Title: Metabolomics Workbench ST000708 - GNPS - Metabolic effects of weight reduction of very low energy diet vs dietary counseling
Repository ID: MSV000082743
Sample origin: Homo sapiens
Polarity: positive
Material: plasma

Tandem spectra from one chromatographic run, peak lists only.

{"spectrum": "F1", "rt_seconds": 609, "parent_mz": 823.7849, "peaks": [[520.442, 31], [521.452, 68], [522.457, 198], [523.467, 448], [524.474, 745], [525.478, 834], [526.484, 561], [547.470, 82], [548.475, 483], [549.480, 999], [550.483, 929], [551.497, 203], [552.500, 200], [575.500, 53], [576.507, 331], [577.509, 748], [578.512, 872], [579.527, 103], [580.524, 93], [604.533, 39], [605.538, 81], [606.543, 93], [788.716, 33], [806.725, 93], [821.114, 60]]}

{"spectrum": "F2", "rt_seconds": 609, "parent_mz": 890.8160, "peaks": [[88.114, 139], [573.496, 5], [575.509, 24], [577.519, 132], [579.529, 27], [586.588, 7], [591.494, 8], [603.531, 23], [617.501, 5], [873.753, 21], [878.722, 8], [887.930, 10], [890.808, 999]]}

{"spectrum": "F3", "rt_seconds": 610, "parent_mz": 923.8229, "peaks": [[203.179, 31], [269.226, 31], [287.237, 48], [288.240, 25], [295.244, 27], [313.257, 99], [314.258, 47], [337.275, 53], [338.278, 30], [339.290, 48], [340.295, 29], [573.491, 40], [574.492, 63], [575.503, 324], [576.506, 524], [578.522, 39], [599.504, 56], [600.506, 112], [601.519, 420], [602.523, 754], [604.533, 37], [623.503, 149], [624.507, 315], [625.519, 318], [626.522, 688], [627.534, 25], [628.538, 57], [649.518, 218], [650.522, 539], [651.531, 41], [652.537, 103], [888.754, 78], [906.763, 999], [920.835, 61]]}

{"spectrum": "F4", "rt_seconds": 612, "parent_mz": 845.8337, "peaks": [[184.071, 69], [473.326, 66], [544.442, 95], [545.462, 95], [546.461, 269], [547.472, 737], [548.465, 71], [548.475, 107], [548.510, 95], [549.485, 917], [549.514, 154], [551.500, 428], [552.508, 95], [573.484, 999], [575.490, 664], [575.526, 391], [578.502, 73], [578.520, 110], [600.524, 186], [601.491, 99], [601.522, 536], [602.541, 100], [603.530, 174], [604.564, 75], [605.551, 100], [606.547, 200], [606.564, 75], [743.617, 83], [758.579, 209], [811.692, 87], [827.718, 87], [828.717, 88], [829.696, 219], [829.721, 286], [829.742, 355], [845.827, 171]]}

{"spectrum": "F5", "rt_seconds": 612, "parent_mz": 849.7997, "peaks": [[547.474, 31], [548.475, 129], [549.482, 506], [550.490, 796], [551.496, 550], [552.500, 539], [553.507, 164], [554.511, 119], [573.484, 47], [574.490, 271], [575.498, 704], [576.504, 999], [577.511, 416], [578.517, 495], [579.521, 33], [580.528, 24], [602.526, 78], [603.525, 235], [604.529, 321], [814.728, 63], [832.738, 295], [847.037, 32]]}

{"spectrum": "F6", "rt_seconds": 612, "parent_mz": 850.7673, "peaks": [[548.472, 9], [549.462, 9], [549.484, 29], [550.490, 96], [551.495, 138], [552.499, 55], [553.502, 53], [554.507, 16], [555.509, 9], [574.486, 26], [575.499, 73], [576.499, 119], [577.506, 165], [578.517, 65], [579.523, 71], [580.532, 6], [603.529, 16], [604.531, 32], [605.544, 38], [815.659, 9], [815.736, 13], [833.747, 54], [848.042, 13], [850.771, 999]]}

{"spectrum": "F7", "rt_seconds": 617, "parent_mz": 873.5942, "peaks": [[243.210, 27], [261.221, 64], [262.225, 27], [263.238, 31], [313.274, 66], [314.278, 39], [337.274, 23], [339.290, 39], [340.294, 25], [549.489, 52], [550.493, 102], [551.502, 96], [552.508, 161], [573.489, 271], [574.492, 496], [575.505, 534], [576.508, 999], [577.520, 354], [578.523, 643], [599.504, 454], [600.508, 967], [601.518, 107], [602.522, 226], [603.538, 28], [604.538, 59], [628.539, 28], [838.734, 118], [856.747, 668], [870.984, 58]]}

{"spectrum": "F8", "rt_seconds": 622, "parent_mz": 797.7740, "peaks": [[495.438, 103], [496.449, 184], [523.471, 497], [524.474, 999], [551.505, 211], [552.507, 561], [580.539, 118], [608.571, 50]]}

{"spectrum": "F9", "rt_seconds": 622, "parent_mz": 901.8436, "peaks": [[339.290, 20], [576.506, 28], [578.519, 41], [579.524, 38], [580.531, 26], [600.505, 42], [601.519, 566], [602.522, 999], [603.534, 309], [604.537, 611], [627.532, 26], [628.536, 51], [866.764, 37], [884.778, 261], [898.926, 25]]}

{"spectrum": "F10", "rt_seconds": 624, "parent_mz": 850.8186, "peaks": [[548.477, 33], [549.486, 114], [550.492, 214], [551.501, 491], [552.508, 415], [553.511, 439], [575.504, 207], [576.508, 664], [577.513, 999], [578.523, 135], [579.526, 170], [604.537, 62], [605.541, 98], [833.749, 46], [848.063, 22]]}

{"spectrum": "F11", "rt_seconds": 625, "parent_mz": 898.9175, "peaks": [[203.182, 43], [239.240, 27], [269.227, 53], [287.237, 88], [295.246, 31], [313.273, 151], [339.287, 43], [551.504, 962], [575.510, 25], [577.518, 999], [579.535, 102], [597.491, 44], [599.502, 322], [601.517, 111], [603.535, 32], [625.521, 575], [627.542, 32], [863.753, 35], [881.759, 338], [895.955, 29]]}

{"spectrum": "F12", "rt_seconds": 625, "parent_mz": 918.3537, "peaks": [[611.933, 27], [612.887, 219], [613.892, 999], [614.900, 235], [915.417, 24], [918.352, 930]]}

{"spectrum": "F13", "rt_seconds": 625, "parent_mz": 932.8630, "peaks": [[88.113, 46], [102.129, 64], [563.496, 16], [603.541, 16], [612.860, 8], [612.892, 34], [612.935, 8], [613.892, 172], [614.866, 8], [614.894, 45], [628.520, 16], [650.662, 18], [897.728, 10], [915.889, 10], [918.345, 25], [932.856, 999]]}

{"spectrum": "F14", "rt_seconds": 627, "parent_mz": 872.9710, "peaks": [[189.160, 29], [261.223, 50], [551.491, 58], [551.519, 57], [573.485, 269], [573.542, 28], [575.502, 999], [577.518, 168], [590.533, 28], [590.616, 25], [599.501, 612], [601.516, 240], [602.531, 62], [603.526, 60], [605.554, 43], [837.723, 33], [855.753, 473], [869.994, 34]]}

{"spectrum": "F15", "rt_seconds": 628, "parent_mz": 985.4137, "peaks": [[88.114, 119], [89.115, 7], [102.091, 13], [102.128, 249], [103.132, 18], [128.971, 8], [578.511, 9], [925.672, 22], [985.414, 999]]}

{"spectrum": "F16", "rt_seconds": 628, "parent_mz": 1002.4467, "peaks": [[102.091, 35], [102.128, 274], [103.131, 26], [145.109, 7], [225.173, 6], [601.513, 24], [604.541, 32], [627.543, 14], [629.569, 19], [653.544, 30], [653.589, 10], [655.562, 16], [657.546, 10], [679.539, 15], [679.572, 40], [681.556, 15], [703.562, 68], [705.562, 10], [729.574, 21], [943.736, 30], [944.759, 24], [985.773, 79], [985.820, 62], [985.856, 30], [1002.443, 999]]}

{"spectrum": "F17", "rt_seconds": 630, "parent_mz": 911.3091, "peaks": [[339.279, 24], [537.482, 16], [538.494, 59], [563.508, 52], [564.499, 12], [564.512, 16], [598.524, 15], [604.535, 26], [605.841, 13], [606.847, 149], [606.878, 13], [607.851, 172], [607.912, 19], [608.858, 167], [608.894, 19], [609.872, 148], [610.868, 87], [610.908, 35], [611.894, 70], [612.882, 20], [612.895, 42], [613.898, 26], [623.504, 53], [626.527, 39], [627.528, 54], [628.542, 32], [637.539, 54], [652.573, 44], [829.733, 23], [893.747, 38], [893.788, 33], [905.754, 223], [905.785, 32], [905.814, 13], [908.412, 38], [911.305, 999]]}

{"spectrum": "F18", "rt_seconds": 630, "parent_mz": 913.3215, "peaks": [[203.186, 14], [264.265, 14], [287.235, 25], [327.285, 16], [339.290, 13], [565.521, 48], [589.533, 17], [591.509, 28], [591.539, 137], [592.537, 131], [592.598, 14], [599.497, 30], [600.510, 22], [607.850, 21], [608.859, 219], [609.869, 291], [610.872, 212], [611.508, 14], [611.877, 136], [612.514, 15], [612.888, 83], [613.518, 55], [613.890, 31], [614.514, 35], [615.548, 14], [618.558, 12], [625.517, 47], [626.528, 21], [631.554, 16], [855.744, 17], [894.820, 18], [894.855, 49], [895.764, 24], [895.807, 18], [896.779, 50], [913.321, 999]]}

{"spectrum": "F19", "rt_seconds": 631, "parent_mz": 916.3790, "peaks": [[601.526, 41], [602.514, 60], [602.534, 26], [603.527, 55], [610.870, 62], [611.880, 999], [612.885, 884], [613.890, 287], [614.896, 35], [616.541, 94], [617.544, 121], [618.552, 96], [619.563, 81], [629.543, 24], [630.560, 28], [633.643, 23], [635.652, 29], [897.889, 26], [898.871, 26], [899.787, 38], [899.816, 25]]}

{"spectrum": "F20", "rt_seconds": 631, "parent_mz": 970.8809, "peaks": [[88.114, 100], [869.759, 8], [905.636, 11], [953.813, 10], [970.872, 999]]}

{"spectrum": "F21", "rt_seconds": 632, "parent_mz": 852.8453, "peaks": [[239.236, 20], [240.239, 20], [549.485, 22], [550.492, 71], [551.501, 335], [552.505, 697], [553.508, 699], [577.517, 402], [578.520, 910], [579.523, 999], [580.534, 25], [581.538, 26], [606.552, 45], [607.555, 61], [835.764, 57], [850.065, 36]]}

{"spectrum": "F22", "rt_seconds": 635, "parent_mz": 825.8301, "peaks": [[523.471, 111], [524.476, 208], [551.504, 506], [552.508, 999], [579.535, 74], [580.539, 185]]}

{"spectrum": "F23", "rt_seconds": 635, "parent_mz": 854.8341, "peaks": [[240.242, 26], [524.484, 28], [549.496, 41], [551.503, 167], [552.504, 254], [553.510, 439], [554.511, 595], [555.516, 268], [577.521, 134], [578.519, 238], [579.526, 743], [580.531, 999], [581.533, 615], [607.554, 25], [608.568, 54], [609.571, 63], [852.061, 31]]}

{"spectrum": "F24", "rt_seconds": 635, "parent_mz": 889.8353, "peaks": [[264.268, 100], [265.267, 93], [565.516, 67], [566.520, 69], [575.504, 301], [576.506, 245], [577.519, 357], [578.525, 144], [579.093, 43], [579.532, 98], [588.509, 90], [589.522, 320], [590.518, 702], [591.537, 339], [592.538, 576], [594.558, 52], [601.518, 217], [601.566, 39], [602.525, 448], [603.534, 386], [604.541, 213], [605.557, 48], [607.627, 53], [614.629, 66], [615.537, 156], [615.627, 78], [616.537, 341], [617.554, 42], [618.569, 58], [633.636, 59], [854.775, 45], [859.782, 73], [871.865, 999], [872.767, 113], [876.781, 51], [876.805, 68]]}

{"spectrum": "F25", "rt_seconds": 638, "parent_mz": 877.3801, "peaks": [[265.252, 35], [575.504, 249], [576.507, 322], [577.518, 999], [578.521, 966], [579.533, 226], [580.536, 293], [603.534, 782], [604.537, 849], [605.550, 32], [606.551, 54], [860.780, 100], [874.999, 50]]}

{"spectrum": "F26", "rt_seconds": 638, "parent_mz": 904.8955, "peaks": [[265.251, 26], [575.502, 28], [576.507, 42], [577.513, 58], [578.522, 49], [579.527, 48], [601.518, 111], [602.522, 361], [603.529, 640], [604.537, 905], [605.540, 999], [606.552, 328], [607.555, 369], [629.547, 25], [630.553, 85], [631.558, 123], [869.783, 36], [887.798, 231], [901.935, 45]]}

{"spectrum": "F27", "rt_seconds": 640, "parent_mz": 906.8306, "peaks": [[575.509, 12], [576.505, 27], [577.515, 31], [578.522, 6], [579.534, 10], [580.536, 6], [601.514, 13], [602.523, 14], [603.531, 66], [604.534, 94], [605.542, 144], [606.544, 150], [607.549, 179], [608.566, 66], [609.567, 49], [631.557, 8], [632.566, 21], [633.573, 28], [889.802, 27], [903.944, 11], [906.833, 999]]}

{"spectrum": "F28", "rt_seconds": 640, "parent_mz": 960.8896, "peaks": [[88.113, 114], [102.129, 48], [673.503, 11], [907.771, 54], [925.775, 25], [925.797, 24], [943.753, 9], [943.795, 18], [943.824, 12], [957.817, 10], [960.885, 999]]}

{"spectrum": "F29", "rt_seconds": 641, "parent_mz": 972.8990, "peaks": [[88.113, 146], [972.886, 999]]}

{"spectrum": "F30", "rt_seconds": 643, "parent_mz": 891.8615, "peaks": [[576.509, 20], [577.517, 118], [578.522, 199], [589.519, 90], [590.522, 172], [591.535, 578], [592.538, 999], [593.550, 54], [594.554, 109], [603.535, 304], [604.538, 610], [605.549, 41], [606.553, 91], [617.550, 109], [618.554, 247], [874.794, 73], [888.974, 28]]}

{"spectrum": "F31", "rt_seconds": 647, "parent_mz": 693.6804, "peaks": [[135.117, 21], [147.117, 30], [161.133, 35], [243.210, 22], [369.353, 792], [370.356, 999]]}

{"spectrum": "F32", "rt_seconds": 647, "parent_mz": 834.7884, "peaks": [[184.072, 103], [339.287, 22], [345.212, 59], [346.212, 61], [369.336, 74], [370.348, 23], [535.492, 20], [535.516, 82], [537.483, 30], [537.523, 636], [549.479, 35], [551.493, 22], [551.503, 21], [561.526, 843], [563.484, 20], [563.544, 128], [565.556, 32], [575.498, 204], [575.533, 43], [577.517, 219], [589.553, 45], [591.539, 28], [774.580, 360], [774.627, 23], [799.751, 19], [817.668, 42], [817.762, 166], [817.814, 24], [834.782, 999]]}

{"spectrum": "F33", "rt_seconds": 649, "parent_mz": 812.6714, "peaks": [[184.074, 999], [185.072, 89], [369.347, 78], [538.535, 94], [538.552, 70], [752.862, 83], [812.674, 595]]}

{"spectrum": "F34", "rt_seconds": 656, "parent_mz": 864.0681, "peaks": [[369.361, 40], [563.541, 506], [564.546, 999], [565.553, 28], [566.554, 43], [577.513, 95], [578.525, 199], [589.556, 480], [590.558, 972], [591.588, 24], [592.562, 28], [603.544, 31], [604.549, 40], [846.793, 354]]}

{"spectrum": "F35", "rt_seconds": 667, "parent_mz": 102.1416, "peaks": [[58.068, 132], [60.048, 999], [60.084, 311], [72.083, 21], [74.099, 83]]}

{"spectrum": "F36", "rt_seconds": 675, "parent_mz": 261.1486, "peaks": [[58.066, 34], [98.977, 999], [99.980, 189], [102.089, 28], [111.044, 35], [121.096, 31], [140.002, 269], [140.966, 59], [141.003, 198], [141.041, 109], [158.995, 126], [159.035, 203], [159.995, 70], [160.037, 204], [178.080, 30], [191.095, 100], [200.067, 130], [200.915, 79], [200.952, 63], [200.968, 47], [201.060, 98], [201.074, 31], [201.105, 31], [201.123, 47], [202.084, 32], [202.099, 32], [202.123, 95], [208.163, 32], [219.121, 189], [220.066, 66], [225.195, 83], [226.184, 50], [242.975, 52], [243.217, 61], [244.133, 130], [244.193, 35]]}

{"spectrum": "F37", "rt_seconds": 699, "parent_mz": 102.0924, "peaks": [[58.068, 128], [60.048, 999], [60.084, 285], [72.083, 22], [74.099, 80], [102.092, 253]]}

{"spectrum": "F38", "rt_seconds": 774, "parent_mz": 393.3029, "peaks": [[57.074, 38], [71.088, 54], [113.135, 28], [114.135, 23], [121.030, 26], [149.023, 999], [150.027, 913], [151.028, 621], [167.034, 115], [168.038, 102], [169.040, 92], [263.159, 22], [272.944, 36], [280.163, 81], [281.167, 107], [309.196, 22], [310.146, 24]]}

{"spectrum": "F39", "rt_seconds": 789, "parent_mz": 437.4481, "peaks": [[88.114, 999], [149.025, 123], [256.969, 100], [350.346, 116], [354.169, 58], [354.188, 58], [377.192, 121], [377.252, 151], [392.289, 77], [392.306, 31], [420.330, 287], [420.353, 64], [420.366, 96], [437.450, 942]]}

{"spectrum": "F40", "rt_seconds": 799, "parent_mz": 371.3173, "peaks": [[59.063, 60], [71.088, 12], [73.049, 29], [83.051, 36], [88.113, 96], [101.059, 84], [102.130, 30], [111.045, 126], [121.101, 11], [129.054, 458], [147.067, 107], [149.126, 12], [241.176, 133], [259.190, 189], [267.000, 160], [354.173, 28], [354.197, 9], [354.217, 18], [354.350, 55], [354.377, 110], [355.072, 198], [371.319, 999]]}
